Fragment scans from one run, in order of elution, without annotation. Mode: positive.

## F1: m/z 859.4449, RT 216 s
(859.438, 7) | (816.451, 7) | (815.455, 26) | (612.391, 3) | (611.393, 22) | (228.055, 2) | (227.052, 100) | (185.042, 3) | (63.995, 21)

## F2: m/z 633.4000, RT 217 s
(191.179, 46) | (189.163, 65) | (175.148, 27) | (163.148, 71) | (149.132, 30) | (135.117, 53) | (121.101, 74) | (119.085, 36) | (109.101, 40) | (107.086, 30) | (95.086, 66) | (85.029, 100) | (71.050, 77) | (63.951, 64)

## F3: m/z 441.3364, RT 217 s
(273.184, 48) | (241.195, 59) | (229.195, 100) | (227.179, 95) | (201.164, 63) | (189.164, 56) | (173.132, 55) | (163.147, 49) | (135.117, 54) | (121.101, 65) | (119.085, 56) | (109.101, 58) | (107.086, 54) | (95.086, 87)

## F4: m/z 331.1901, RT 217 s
(313.180, 5) | (295.169, 4) | (203.106, 4) | (189.091, 5) | (181.122, 6) | (177.091, 19) | (164.079, 4) | (163.111, 9) | (163.075, 100) | (149.096, 4) | (137.096, 4) | (135.080, 17) | (125.096, 15) | (109.101, 11)

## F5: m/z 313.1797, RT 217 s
(313.178, 31) | (295.169, 33) | (255.138, 44) | (243.101, 46) | (229.120, 22) | (229.086, 80) | (215.107, 22) | (203.107, 18) | (189.091, 19) | (177.091, 18) | (163.075, 100) | (135.080, 22) | (69.070, 19) | (63.888, 25)

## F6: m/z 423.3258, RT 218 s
(423.326, 55) | (377.320, 100) | (281.226, 50) | (201.163, 49) | (189.164, 41) | (187.148, 48) | (163.148, 47) | (135.117, 45) | (121.101, 49) | (119.086, 46) | (109.101, 37) | (107.086, 55) | (95.086, 84) | (81.070, 38)

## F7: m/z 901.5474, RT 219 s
(605.238, 13) | (574.215, 5) | (573.212, 29) | (561.211, 4) | (555.202, 7) | (546.221, 19) | (545.218, 100) | (535.233, 6) | (529.223, 23) | (527.207, 5) | (518.228, 7) | (517.223, 26) | (499.212, 22) | (473.192, 5)

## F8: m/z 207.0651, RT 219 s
(207.065, 47) | (192.042, 22) | (184.969, 25) | (179.070, 14) | (175.039, 84) | (161.132, 12) | (157.040, 12) | (147.117, 6) | (147.044, 83) | (133.974, 7) | (119.049, 100) | (115.964, 24) | (95.086, 7) | (91.055, 40)

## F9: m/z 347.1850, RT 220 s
(347.182, 3) | (314.187, 40) | (299.163, 2) | (281.153, 4) | (242.163, 9) | (242.131, 3) | (241.159, 100) | (227.143, 3) | (227.106, 4) | (214.135, 12) | (199.111, 19) | (185.096, 4) | (163.075, 6) | (114.092, 11)

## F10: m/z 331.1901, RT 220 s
(313.180, 13) | (285.851, 5) | (189.090, 7) | (181.122, 10) | (177.091, 22) | (164.079, 8) | (163.112, 14) | (163.075, 100) | (135.080, 16) | (125.096, 7) | (123.080, 5) | (109.101, 4) | (64.080, 6) | (64.077, 23)

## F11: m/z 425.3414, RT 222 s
(379.335, 44) | (273.185, 63) | (241.195, 45) | (227.179, 93) | (215.180, 37) | (201.163, 38) | (189.164, 60) | (149.132, 41) | (137.132, 48) | (135.117, 38) | (109.101, 58) | (107.086, 39) | (95.086, 100) | (81.070, 57)

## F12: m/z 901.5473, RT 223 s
(605.240, 11) | (574.214, 5) | (573.213, 28) | (555.201, 8) | (546.222, 17) | (545.218, 100) | (535.234, 6) | (529.224, 24) | (527.209, 6) | (518.229, 6) | (517.223, 26) | (501.233, 5) | (499.213, 26) | (69.070, 5)

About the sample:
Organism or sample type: Euphorbiaceae
Instrument: Q-Exactive Plus
Preparation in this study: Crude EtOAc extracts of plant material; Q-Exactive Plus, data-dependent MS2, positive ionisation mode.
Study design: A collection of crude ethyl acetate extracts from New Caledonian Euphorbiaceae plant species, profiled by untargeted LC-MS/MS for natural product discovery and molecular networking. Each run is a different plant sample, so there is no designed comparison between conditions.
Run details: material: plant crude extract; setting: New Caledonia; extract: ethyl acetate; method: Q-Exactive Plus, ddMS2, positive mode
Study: New Caledonian Euphorbiaceae part1
MassIVE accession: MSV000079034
